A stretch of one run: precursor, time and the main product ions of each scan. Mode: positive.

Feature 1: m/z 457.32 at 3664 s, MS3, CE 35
147.1315: 688
185.3595: 1104
193.1016: 753
195.1190: 907
203.1942: 673
220.9696: 1276
233.2511: 1207
241.2184: 1196
253.3414: 695
299.3484: 479
317.3598: 1165
353.1886: 402
357.1519: 1346
381.4358: 518
411.4687: 2129
421.4261: 1357
439.4454: 10000

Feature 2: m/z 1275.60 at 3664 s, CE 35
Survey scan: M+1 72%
854.3334: 811
875.3828: 1779
897.4156: 956
1110.1931: 1100
1143.8660: 7314
1144.7843: 1243
1195.6029: 10000
1198.7729: 3442
1249.8806: 1748

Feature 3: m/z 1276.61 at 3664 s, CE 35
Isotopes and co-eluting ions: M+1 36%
516.7023: 2627
536.8441: 2158
608.7628: 4392
712.6697: 2180
753.3035: 1337
921.7200: 3674
942.3657: 1604
960.3174: 2991
979.0819: 5747
997.0232: 2161
1074.3469: 1509
1093.5356: 2446
1103.7839: 3772
1126.3132: 6646
1144.7012: 5811
1161.0415: 4873
1168.4602: 2622
1169.4891: 10000
1177.0088: 6089
1236.3995: 4204
1239.5229: 3208
1250.4496: 2163

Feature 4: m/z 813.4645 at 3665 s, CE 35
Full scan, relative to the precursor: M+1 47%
381.3579: 474
421.4189: 2368
439.3239: 5024
457.2446: 7271
561.6258: 594
579.5466: 1001
597.4370: 1943
615.3500: 10000
633.0656: 1492

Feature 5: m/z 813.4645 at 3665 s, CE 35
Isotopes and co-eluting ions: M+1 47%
285.3368: 1252
345.1353: 876
404.4196: 958
421.0433: 1132
439.3221: 5737
440.3663: 5308
456.7260: 944
457.3674: 8530
458.4689: 6191
579.8297: 1959
597.5416: 4412
598.5750: 2416
615.2933: 9238
616.2514: 10000
633.0224: 2839
633.8500: 2261
683.7573: 1661
699.7491: 1586
775.4105: 2939
796.3336: 1812
796.9774: 1034
800.9015: 1360

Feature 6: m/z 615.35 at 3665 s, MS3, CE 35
182.3990: 1323
200.8501: 997
214.9977: 2686
234.8786: 1022
263.0921: 1296
267.3031: 1627
277.4335: 1633
283.3264: 869
291.1779: 1755
303.3665: 1779
335.4197: 3750
351.0302: 6616
365.2025: 3157
393.4701: 1119
405.5140: 3506
421.1183: 3259
439.4907: 7075
457.3603: 1873
485.1788: 931
557.5181: 1809
579.4803: 3494
597.3090: 10000

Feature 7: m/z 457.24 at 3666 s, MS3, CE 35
161.1674: 563
207.3268: 1027
232.8406: 520
245.0300: 878
261.0366: 433
283.3597: 623
285.3610: 689
299.1886: 453
323.1962: 622
325.2390: 768
365.0951: 434
369.4099: 590
380.6156: 1131
403.5380: 3174
411.4860: 1323
421.5523: 1641
427.4384: 2222
439.5095: 10000

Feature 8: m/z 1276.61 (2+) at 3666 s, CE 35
1901.3278: 919
1911.8409: 739
1919.7648: 462
1926.3083: 800
1933.0289: 675
1933.8585: 470
1938.5817: 1771
1947.7711: 519
1950.2150: 1766
1951.4202: 1436
1958.0919: 549
1960.7010: 748
1964.6750: 1625
1969.1716: 2406
1973.7936: 522
1979.2028: 10000
1984.9080: 1698
1987.5419: 1572
1992.5846: 1582
1993.4856: 677
1996.5470: 2356
1998.6083: 477

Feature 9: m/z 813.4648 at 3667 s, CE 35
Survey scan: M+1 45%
399.4399: 828
421.5176: 2090
439.3645: 7261
457.4189: 8730
579.3821: 1053
597.4647: 4084
615.3771: 10000
632.6893: 470
633.4053: 472
681.2818: 685
795.2164: 599

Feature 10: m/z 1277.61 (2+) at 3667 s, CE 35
1881.2156: 1583
1885.5032: 1335
1913.4973: 3711
1914.8539: 1322
1926.2313: 795
1929.2507: 1091
1941.6593: 3250
1948.8693: 10000
1954.9763: 1094
1956.8933: 783
1962.5155: 1289
1967.9945: 1041
1971.0891: 676
1972.6815: 1589
1977.9875: 682
1983.0565: 1033
1984.6869: 1421
1987.5485: 2302
1991.0115: 951
1993.8273: 3318
1995.8025: 3552
1997.4274: 822

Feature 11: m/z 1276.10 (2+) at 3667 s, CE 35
1890.5939: 2769
1896.7150: 1516
1904.6902: 3552
1920.2008: 1026
1932.7063: 2300
1937.0099: 5132
1938.2732: 1046
1939.0062: 3276
1948.5706: 1136
1954.0441: 951
1957.5450: 3472
1968.9159: 1924
1975.2312: 1177
1976.7483: 1298
1978.0956: 1102
1981.5927: 1746
1983.1766: 10000
1984.5872: 3752
1987.1970: 8438
1991.7906: 2452
1995.3323: 5645
1998.5072: 3391

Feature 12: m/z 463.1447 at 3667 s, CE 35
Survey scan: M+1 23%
156.9542: 824
168.8196: 7256
174.8275: 1476
180.1124: 1454
210.7850: 1583
228.9354: 8198
270.9207: 1676
288.9743: 10000
303.1920: 775
305.2952: 1520
330.9615: 1103
332.0817: 934
334.4039: 620
368.7343: 478
377.1182: 1183
396.7542: 1150
430.4518: 751
431.2883: 858
444.7718: 2732
445.6681: 491
451.6757: 484
455.9148: 2866

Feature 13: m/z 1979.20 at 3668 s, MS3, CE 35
1738.9268: 1179
1843.0916: 1810
1865.9316: 1083
1907.7234: 3462
1908.7351: 5376
1921.5896: 6128
1922.5823: 946
1925.6743: 1559
1929.1074: 2795
1934.8293: 6367
1942.7227: 1956
1945.0256: 1709
1946.6638: 999
1948.5833: 2030
1949.8376: 1631
1951.4272: 1797
1959.3252: 1094
1965.6194: 925
1966.2800: 2146
1968.0999: 6406
1970.7942: 1049
1975.3484: 10000

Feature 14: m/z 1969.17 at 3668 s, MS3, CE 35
1859.7527: 2266
1877.9436: 1449
1881.5520: 4541
1887.5430: 1798
1900.8621: 1830
1902.1943: 3181
1910.6345: 1206
1916.3472: 2993
1917.5359: 1652
1926.7942: 1698
1930.4233: 1387
1939.0881: 1530
1943.9910: 10000
1949.8357: 3262
1951.4109: 3582
1953.0422: 1541
1953.8806: 1860
1954.9475: 1318
1957.0295: 4604
1957.9797: 4387
1964.3943: 4233
1966.7412: 5898

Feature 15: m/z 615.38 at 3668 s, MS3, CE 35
191.0989: 1191
241.1717: 2289
243.3103: 903
257.4299: 990
263.4236: 2028
271.4738: 946
275.6223: 2397
313.4865: 904
333.2491: 1079
337.5065: 633
351.2250: 896
391.3916: 1686
421.6155: 1652
439.4164: 2793
469.6677: 2854
551.7739: 1011
579.4495: 10000
597.3974: 7119

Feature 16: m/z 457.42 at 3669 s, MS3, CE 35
141.2924: 1647
144.9688: 1103
161.2923: 1083
207.1453: 2551
245.2447: 1055
257.3818: 1722
260.5746: 578
275.2175: 1349
279.4205: 677
293.4763: 1104
299.1806: 638
303.1853: 1449
329.3266: 3772
343.5417: 1080
363.7518: 822
369.4872: 1293
397.5874: 598
409.2499: 2168
411.5197: 1685
421.5009: 7847
427.3473: 2129
439.4724: 10000

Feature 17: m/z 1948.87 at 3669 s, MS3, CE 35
1759.6531: 596
1789.5137: 430
1843.6760: 465
1845.6184: 422
1853.6680: 565
1866.1316: 555
1883.3904: 642
1888.9253: 545
1890.0215: 865
1923.5217: 1648
1928.9465: 609
1930.3962: 10000
1933.3625: 1135
1935.1995: 6973
1937.2029: 1353

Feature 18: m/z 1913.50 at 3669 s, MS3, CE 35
1747.3708: 3450
1793.0686: 660
1806.0029: 8721
1823.5833: 688
1824.8750: 1416
1827.6626: 853
1828.9653: 3740
1849.3225: 1874
1855.3899: 693
1860.9702: 1656
1868.5569: 1729
1871.2429: 839
1872.3684: 10000
1874.2651: 3015
1883.7126: 6616
1891.5413: 1014
1894.8625: 6343
1897.0259: 1034
1901.5029: 1559
1905.1980: 4004
1906.3762: 1125
1908.7817: 892

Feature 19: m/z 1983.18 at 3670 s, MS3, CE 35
1870.7048: 1029
1881.0701: 1097
1889.9241: 847
1897.3293: 842
1910.4763: 537
1931.8818: 1111
1940.0034: 1486
1940.9866: 834
1948.1094: 1390
1951.6272: 1504
1953.3406: 6963
1955.8232: 1591
1958.9583: 652
1960.4087: 10000
1962.1921: 2861
1966.5862: 640
1967.4451: 4431
1968.4968: 778
1969.4832: 921
1971.3489: 597
1973.2717: 1013
1981.4202: 710

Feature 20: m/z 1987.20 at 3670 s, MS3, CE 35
1826.3879: 1028
1855.9863: 6001
1878.4465: 2157
1883.0684: 1331
1907.2908: 1846
1917.7913: 1776
1919.8843: 3743
1925.7576: 8696
1929.4084: 1643
1930.5916: 7007
1939.3259: 2205
1956.4148: 2216
1957.0444: 5503
1959.5569: 3984
1961.0679: 3369
1966.0488: 1023
1975.8220: 1719
1979.2966: 10000
1982.1038: 2310
1983.0593: 1689
1984.2664: 2783
1985.1528: 1313

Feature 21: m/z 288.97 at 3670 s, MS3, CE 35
229.0182: 10000

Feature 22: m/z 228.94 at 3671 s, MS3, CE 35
125.5320: 10000
126.6366: 9126

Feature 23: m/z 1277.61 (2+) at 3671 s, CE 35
1852.5349: 897
1858.3097: 968
1878.2035: 2683
1887.7548: 1136
1924.1312: 1615
1941.2395: 3425
1947.7701: 999
1951.8265: 3560
1961.8649: 2517
1963.1180: 1429
1963.7860: 1148
1969.1545: 9404
1971.1917: 878
1975.1947: 2583
1976.9534: 1366
1980.6635: 1930
1982.6290: 10000
1988.0104: 2532
1988.6959: 4487
1991.0920: 1285
1994.1903: 2500
1999.8147: 2922

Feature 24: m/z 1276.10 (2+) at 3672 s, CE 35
1888.4929: 831
1892.4797: 905
1902.6862: 1273
1907.5754: 1591
1915.5487: 1050
1923.7352: 1809
1930.1652: 2101
1940.3817: 847
1941.4840: 920
1948.8212: 5171
1961.2771: 2402
1963.2737: 1620
1965.6653: 8135
1976.0577: 2927
1977.1542: 1166
1978.0355: 1353
1980.7494: 3904
1983.2620: 10000
1985.4274: 872
1986.4261: 2834
1988.9025: 1554
1992.7590: 1083

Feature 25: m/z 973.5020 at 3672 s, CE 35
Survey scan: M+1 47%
315.1352: 590
455.4958: 1406
595.2034: 3638
608.8112: 1364
613.1851: 10000
613.7941: 1306
630.9076: 1998
699.2836: 1863
728.4289: 975
743.6327: 1005
770.8432: 1259
797.2449: 2983
840.6722: 5615
842.3919: 2017
864.5472: 1232
872.1944: 2966
901.8381: 3506
923.6133: 6743
933.0914: 748
935.8790: 3535
937.6253: 1674
959.3232: 2561

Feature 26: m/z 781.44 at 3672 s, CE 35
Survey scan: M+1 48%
434.2072: 3013
455.1501: 3987
522.3938: 1447
537.3555: 2515
572.0228: 4043
632.5008: 2664
647.2811: 4739
648.4407: 6655
649.4797: 5317
650.3362: 5708
666.3439: 6660
669.0826: 7192
679.2933: 5732
691.5493: 3916
700.2474: 6958
715.9734: 6548
722.4354: 1143
730.8772: 6045
731.7101: 2517
757.4007: 8071
765.2682: 10000
766.2304: 9429

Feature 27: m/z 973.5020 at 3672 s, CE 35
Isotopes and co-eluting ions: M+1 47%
423.6534: 2013
649.4965: 2432
662.6794: 1946
677.9092: 1417
684.1791: 2104
729.3147: 4419
759.9836: 2081
784.4853: 1429
785.3770: 1454
797.2261: 2500
829.1564: 3152
834.5717: 2003
842.4377: 10000
851.4295: 2864
874.9810: 1886
893.7090: 2084
897.1166: 1555
908.1860: 5005
913.4096: 1423
919.6844: 4478
937.7563: 7192
956.5711: 1560

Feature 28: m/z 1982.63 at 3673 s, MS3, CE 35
1808.4395: 1812
1826.1860: 2898
1831.8750: 3369
1880.8167: 2798
1886.4319: 911
1894.1660: 3696
1897.3638: 1060
1911.2063: 923
1918.3821: 9941
1919.9900: 2355
1923.8718: 2861
1933.5410: 4534
1934.7688: 2351
1937.0715: 4248
1952.2385: 1392
1956.1252: 930
1959.7424: 1002
1960.6301: 3147
1974.5352: 10000
1977.5715: 2233
1979.0493: 4495
1981.0032: 2416

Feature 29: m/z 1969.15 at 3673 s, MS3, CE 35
1797.4165: 965
1868.0554: 833
1871.1355: 662
1872.5837: 2563
1881.2461: 1228
1892.9946: 646
1898.4360: 1544
1900.1567: 963
1901.8030: 1793
1909.2966: 944
1911.7087: 3076
1918.7534: 3311
1919.7844: 1454
1936.5820: 5161
1943.1641: 1670
1947.7612: 944
1949.8674: 1077
1954.4502: 10000
1955.7273: 2018
1959.2170: 2103
1963.5503: 1182
1965.0552: 2256

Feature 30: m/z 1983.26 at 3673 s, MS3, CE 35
1833.2915: 2446
1845.3809: 3323
1860.4033: 1046
1879.4377: 7666
1888.0459: 1566
1889.6958: 1669
1895.2615: 1434
1924.0601: 1466
1928.3518: 2986
1936.8484: 1010
1941.7815: 3467
1944.3789: 5063
1945.8694: 1173
1947.3372: 1874
1950.4270: 2869
1955.4236: 10000
1957.1089: 1475
1964.9641: 1709
1966.0735: 7153
1968.9917: 2439
1975.4700: 8574
1979.2480: 2032

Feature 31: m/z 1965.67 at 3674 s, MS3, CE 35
1831.4377: 2408
1859.2129: 1388
1874.6265: 1302
1877.3354: 7236
1879.0635: 864
1887.3018: 1284
1905.4087: 831
1908.7791: 1669
1921.1484: 2288
1923.0642: 1299
1932.8069: 9619
1936.5603: 4219
1937.5085: 1292
1941.6653: 3303
1942.5896: 1459
1945.3914: 10000
1947.6780: 2336
1954.1624: 3210
1955.9968: 3438
1958.6047: 1250
1960.9106: 1852
1963.8000: 3213

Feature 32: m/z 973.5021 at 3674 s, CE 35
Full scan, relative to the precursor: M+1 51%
360.2760: 1730
437.3367: 1925
455.5458: 2705
472.8536: 1175
473.4779: 914
567.2645: 1663
613.2980: 10000
616.3395: 967
631.0991: 2106
640.5289: 1160
726.5905: 1578
764.6995: 1475
823.6749: 959
826.0537: 1189
830.1329: 951
842.3679: 3418
852.5436: 2023
855.5507: 1138
886.1070: 2081
949.9690: 1716
954.7560: 1414
955.3904: 1897

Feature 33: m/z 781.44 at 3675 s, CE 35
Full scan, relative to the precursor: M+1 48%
259.1288: 2507
347.0717: 4434
351.2676: 4753
362.0318: 2937
420.2340: 2274
468.2241: 3682
489.9452: 2732
491.5406: 3352
521.4451: 1936
540.3686: 3113
562.4742: 6011
574.9183: 5542
584.7214: 10000
668.7767: 3025
679.9368: 4888
682.4574: 5400
722.3293: 2512
736.2625: 2563
745.3845: 2981
763.4456: 4819
764.6358: 3613
772.7788: 9336

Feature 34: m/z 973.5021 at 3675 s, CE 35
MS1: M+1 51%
437.1567: 3396
481.0145: 7104
497.3813: 3608
567.4520: 3247
568.2447: 3757
613.0939: 2327
614.6017: 7617
630.7001: 2610
631.3784: 3101
632.3069: 5977
650.4661: 1469
715.4340: 1470
726.1269: 3958
730.5187: 4285
770.8002: 1748
786.6563: 2673
811.0347: 10000
812.2698: 2964
825.7819: 2686
842.5898: 9111

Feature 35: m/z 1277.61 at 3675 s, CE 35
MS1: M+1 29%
458.8495: 3362
545.5640: 3308
663.6381: 1231
731.4248: 2769
793.6208: 5200
845.9517: 2229
860.7979: 5654
865.5253: 4128
935.0895: 3450
959.7887: 2107
974.5375: 3887
995.6731: 3433
1006.2009: 4949
1014.5870: 2004
1102.4592: 5068
1105.8323: 10000
1126.4551: 2644
1145.5314: 4668
1162.6962: 2407
1163.3447: 6890
1177.3142: 5952
1258.4771: 5054

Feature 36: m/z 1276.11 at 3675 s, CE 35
444.2385: 2091
445.2202: 2881
454.4368: 2798
568.4145: 2568
625.2705: 8413
736.8452: 2096
776.3658: 1306
823.3203: 4617
933.4095: 10000
1011.1462: 1952
1059.6750: 8350
1103.0706: 2130
1145.7577: 5688
1257.6721: 3921

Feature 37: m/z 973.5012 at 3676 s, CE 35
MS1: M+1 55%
351.2147: 797
364.9569: 1453
397.2366: 1096
417.0381: 1327
425.3230: 718
437.1667: 1123
455.3600: 5654
560.2061: 1549
613.3536: 10000
682.3987: 925
727.4616: 1102
728.4113: 1201
729.4382: 1140
761.5103: 1644
807.4343: 1445
811.4130: 6230
842.2556: 2245
892.2706: 2871
895.8428: 3394
929.6702: 1189
931.0460: 852
955.7025: 1235

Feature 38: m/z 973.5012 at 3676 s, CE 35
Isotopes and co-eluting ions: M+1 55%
455.4142: 3267
599.2686: 2339
614.5794: 4836
657.7437: 3059
690.4423: 2019
699.2783: 5913
715.5629: 4270
730.6157: 2235
747.0027: 2113
811.2371: 6333
811.8585: 2568
815.0572: 2747
825.7780: 3879
842.1496: 2246
843.1782: 10000
851.9664: 9395
868.6447: 6343
886.0138: 2477
930.7341: 2250
951.9543: 4968
955.5412: 4155
956.3357: 6533

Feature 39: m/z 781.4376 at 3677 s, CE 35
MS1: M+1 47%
245.0823: 1980
349.1602: 2576
370.7528: 1048
372.7666: 3286
437.6509: 1818
470.1707: 1431
488.2186: 1346
492.1788: 7129
570.8051: 1946
601.6622: 4233
606.3644: 5825
608.4738: 4429
616.3702: 1696
644.4835: 2214
649.7712: 1854
681.5367: 1271
684.4678: 4146
689.4573: 5981
708.0323: 880
726.9554: 1537
754.7659: 10000
763.4849: 1589

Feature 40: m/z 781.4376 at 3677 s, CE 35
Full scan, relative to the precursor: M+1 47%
353.3384: 2140
379.9578: 2915
424.0348: 2793
453.0107: 1813
490.5483: 3184
506.4589: 2078
508.6592: 1812
555.4573: 3455
610.3918: 2136
637.5063: 2240
649.3749: 2295
650.2308: 4690
653.4806: 4011
669.4777: 5186
680.4819: 2257
693.4885: 2849
708.8508: 5811
719.1050: 2346
738.3476: 2222
760.1003: 8887
764.5351: 10000
767.8744: 3723

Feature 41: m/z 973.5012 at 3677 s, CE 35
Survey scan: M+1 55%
571.5672: 5698
600.1776: 2573
615.2267: 4233
639.2626: 10000
714.6987: 2893
731.1856: 7827
811.6695: 2778
818.1935: 3645
828.3626: 2522
836.0605: 4089
837.4822: 3645
843.4840: 3562
844.6743: 2769
860.4985: 4749
892.5962: 3164
906.5386: 6216
909.2574: 7573
913.3956: 7021
917.1492: 2800
937.5527: 2974
938.7507: 6699
957.3513: 5947

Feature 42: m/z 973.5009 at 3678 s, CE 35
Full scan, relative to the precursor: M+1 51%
451.0083: 1298
504.2947: 1158
505.7198: 3333
544.3130: 2959
613.5257: 1622
650.5891: 4285
656.4809: 1257
673.5778: 1104
685.3522: 2625
731.4427: 3103
746.3235: 4124
843.6734: 2671
844.9024: 2854
856.4618: 2271
882.2167: 10000
894.4008: 5381
921.8358: 1200
933.0204: 7969
934.7429: 8115
956.4595: 6416
957.6164: 2903
960.9820: 5352

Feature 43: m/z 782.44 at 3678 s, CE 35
382.1747: 2194
460.3809: 1708
464.0083: 4504
484.0600: 3440
544.4025: 1692
561.8127: 2632
580.0366: 3127
596.3704: 4736
615.9737: 2202
637.3659: 1968
640.6529: 3928
650.4597: 1973
667.3954: 2756
683.6991: 2130
702.8893: 10000
708.4222: 1879
716.9537: 1763
728.1015: 2527
737.7360: 2134
738.3644: 6001
748.2376: 3333
764.4782: 1769

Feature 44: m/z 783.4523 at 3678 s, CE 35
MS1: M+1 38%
373.1708: 1115
545.3220: 1175
596.4956: 2102
598.5638: 1383
637.1340: 2966
638.3126: 2086
653.5497: 3379
667.1102: 1449
671.7316: 2101
717.3920: 2778
726.6373: 3022
740.6015: 1586
752.3981: 2015
760.3651: 1102
764.1524: 1628
765.4542: 1273
766.3641: 10000
767.2521: 1648
768.0739: 4053
772.2051: 1376
775.0419: 3706
775.8303: 3372

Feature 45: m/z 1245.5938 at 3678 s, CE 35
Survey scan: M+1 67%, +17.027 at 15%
632.4127: 4504
652.7369: 4712
738.1686: 3687
794.4501: 5337
813.4254: 3225
831.4033: 3928
849.7230: 5132
860.6862: 3066
869.6287: 3801
887.6465: 2690
890.3638: 3657
898.6353: 4033
906.6881: 2979
1000.7838: 4695
1078.9546: 3501
1113.6763: 10000
1169.7249: 4753
1186.1863: 4268
1207.4255: 5234
1218.2239: 4897
1226.9724: 8047
1227.7234: 3005

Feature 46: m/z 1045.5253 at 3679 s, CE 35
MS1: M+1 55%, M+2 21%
353.7155: 1383
532.3761: 3232
540.4937: 1436
581.3231: 5889
662.3566: 4536
717.4727: 4180
718.8738: 4204
745.4980: 5571
785.3453: 10000
832.5826: 8174
849.6840: 3081
881.1029: 3167
913.6055: 5464
916.3304: 4656
918.2426: 3628
922.1285: 7295
933.0535: 9756
955.2911: 6509
989.4650: 7422
996.7842: 7681
1022.7893: 6270
1027.6418: 3931

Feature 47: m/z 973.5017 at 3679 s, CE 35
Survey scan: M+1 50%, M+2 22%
456.4487: 2539
489.1686: 1447
689.5569: 1250
731.3519: 3748
781.6927: 1405
809.3276: 2595
810.5200: 1843
824.6611: 1458
825.3351: 1311
828.4390: 1620
843.4871: 6743
844.5903: 1528
851.8191: 1652
878.9434: 2825
880.6373: 1398
897.3383: 2458
908.9747: 1676
916.2097: 1748
930.0380: 1498
940.5921: 1519
957.6879: 10000
958.6448: 1415

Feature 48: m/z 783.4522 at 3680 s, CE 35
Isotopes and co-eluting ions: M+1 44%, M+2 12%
425.3083: 2222
451.4602: 2029
455.1355: 2590
456.8593: 2230
560.3389: 3474
594.2108: 2964
628.5241: 5020
654.5391: 3840
663.7937: 2341
670.1031: 2520
671.5319: 3347
681.3477: 7354
682.4319: 1946
709.6174: 2206
724.3652: 3093
740.1705: 2898
745.4705: 4150
751.6041: 2133
755.1260: 4714
766.6086: 10000
767.5121: 4619
775.6133: 3782

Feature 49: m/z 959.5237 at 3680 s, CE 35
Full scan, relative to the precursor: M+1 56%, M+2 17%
547.0310: 2124
594.0547: 2195
679.5844: 6729
697.6675: 2729
733.5234: 2371
757.5463: 3103
794.5097: 2385
797.8648: 2739
828.6802: 4409
830.3708: 4565
856.1933: 2122
859.6359: 3186
860.5829: 7480
861.5385: 2615
876.2680: 2703
879.7914: 6904
883.7995: 4270
893.8204: 2588
901.4357: 6177
915.1164: 4482
921.5712: 3291
947.7927: 10000

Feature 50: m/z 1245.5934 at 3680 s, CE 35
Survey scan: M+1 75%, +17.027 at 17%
512.2629: 2252
694.7670: 2368
701.9189: 1064
879.0137: 10000
898.6934: 5796
912.0880: 714
1079.4888: 714
1102.6761: 7480
1227.8533: 3979

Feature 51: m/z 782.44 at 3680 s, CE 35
406.3711: 1246
454.2924: 751
461.9205: 814
518.4387: 1416
558.6277: 669
583.6047: 1353
587.5545: 1000
599.5353: 1552
616.2742: 1274
641.7492: 1075
653.0965: 3267
654.6265: 850
668.3069: 2030
676.6350: 855
706.3885: 2144
711.4789: 1158
719.4891: 2407
749.2663: 1765
760.8286: 999
763.4629: 923
764.5717: 10000
770.5945: 1445

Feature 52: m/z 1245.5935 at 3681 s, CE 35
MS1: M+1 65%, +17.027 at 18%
524.1821: 2051
590.6814: 3250
622.6086: 3413
708.7552: 5625
748.3734: 2808
785.3307: 3191
810.4292: 3438
869.7054: 2644
937.6602: 2289
962.7094: 8110
1041.6029: 10000
1052.6884: 4600
1056.7532: 7319
1061.3188: 6309
1069.3143: 4065
1082.4287: 4133
1093.9020: 7397
1125.4297: 4326
1135.9635: 3362
1154.7948: 4124
1169.7330: 2179
1201.7605: 3367

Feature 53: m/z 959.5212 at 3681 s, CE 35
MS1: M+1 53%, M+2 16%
489.2695: 3286
665.1882: 3252
707.7145: 3389
794.7559: 3394
827.4493: 4717
828.6420: 4958
833.2057: 4807
836.6387: 3945
842.4151: 4358
850.3126: 3162
862.1262: 3384
866.9532: 4211
870.3887: 4885
892.3695: 4209
893.5108: 10000
902.6444: 5898
908.8035: 3262
915.8961: 9121
938.6548: 5181
941.4654: 3174
945.4402: 5322
946.8335: 4875

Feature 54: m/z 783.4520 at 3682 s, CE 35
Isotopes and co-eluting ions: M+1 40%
439.2488: 972
449.1426: 1044
455.4932: 828
457.2565: 1129
473.3254: 540
529.6400: 509
559.6837: 2025
568.5626: 887
585.1432: 4746
609.4114: 707
610.4601: 625
616.4146: 434
634.6022: 1294
646.8786: 1447
671.2180: 934
676.4785: 1257
693.6153: 3916
702.2042: 627
725.8396: 2164
761.5030: 1755
762.7358: 4080
765.0620: 10000

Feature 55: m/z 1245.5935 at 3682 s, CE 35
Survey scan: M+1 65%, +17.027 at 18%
709.3254: 2306
755.2764: 3867
920.4790: 3638
922.3152: 2769
968.2156: 6577
969.5411: 2695
983.7316: 4268
984.5288: 2311
1009.3423: 3137
1026.2079: 4929
1077.5582: 2212
1079.4797: 2050
1098.3103: 2469
1125.5627: 2720
1141.0776: 2583
1156.5012: 10000
1170.5125: 2115
1202.5702: 1892
1211.6429: 4937
1228.2743: 5366
1229.0391: 3191
1229.7712: 3179

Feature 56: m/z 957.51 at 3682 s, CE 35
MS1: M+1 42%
552.7195: 1937
678.4299: 1938
679.4881: 2303
712.6182: 2205
752.8879: 2482
761.2628: 2302
764.4658: 10000
784.2464: 3479
803.8954: 3398
810.1221: 1873
812.5873: 4609
825.4955: 2023
840.6799: 2083
855.6876: 2344
857.2043: 3662
859.5243: 2115
882.9165: 2310
897.7339: 1971
910.4888: 3914
913.6204: 5210
938.6794: 1885
945.1689: 2251

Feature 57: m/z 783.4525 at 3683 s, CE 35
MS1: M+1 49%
370.1819: 3943
394.4091: 2600
432.4391: 6992
437.5086: 5840
457.3691: 2852
521.1359: 3032
567.4655: 2751
597.4171: 4517
605.9306: 2937
615.5424: 2930
632.9224: 2493
669.1661: 2140
673.4426: 3157
676.4939: 2739
686.4341: 2141
694.9611: 6914
717.4401: 5601
730.8646: 3391
734.0505: 10000
746.9504: 4685
756.0937: 8901
765.5172: 2549

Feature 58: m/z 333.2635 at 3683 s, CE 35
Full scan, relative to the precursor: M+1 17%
279.2130: 1434
297.1688: 10000
315.0535: 6133

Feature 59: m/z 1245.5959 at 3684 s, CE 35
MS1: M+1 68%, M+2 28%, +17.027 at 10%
480.4463: 2318
872.1749: 4863
934.2026: 10000
983.2030: 4155
1031.4376: 8848
1089.7262: 3462
1099.7297: 4614
1128.9659: 5068
1168.6653: 2361
1229.1018: 2086

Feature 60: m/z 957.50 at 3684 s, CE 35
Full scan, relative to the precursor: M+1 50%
358.3652: 1365
457.3939: 1982
580.3918: 1005
597.0253: 1420
658.6014: 3181
693.3250: 2148
712.1726: 2140
713.5189: 1892
740.9661: 1812
743.5507: 1162
811.0235: 1833
813.6033: 1210
823.2447: 2861
826.0246: 1320
826.6508: 1926
835.8447: 4468
848.6440: 1891
875.9710: 2478
900.1707: 10000
922.0160: 1810
940.5549: 3220
941.3062: 1829

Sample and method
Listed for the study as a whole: food metagenome, blank sample
Instrument: LTQ-FT (Thermo Fisher Scientific)
Run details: food: Natto; organism: food metagenome
Project: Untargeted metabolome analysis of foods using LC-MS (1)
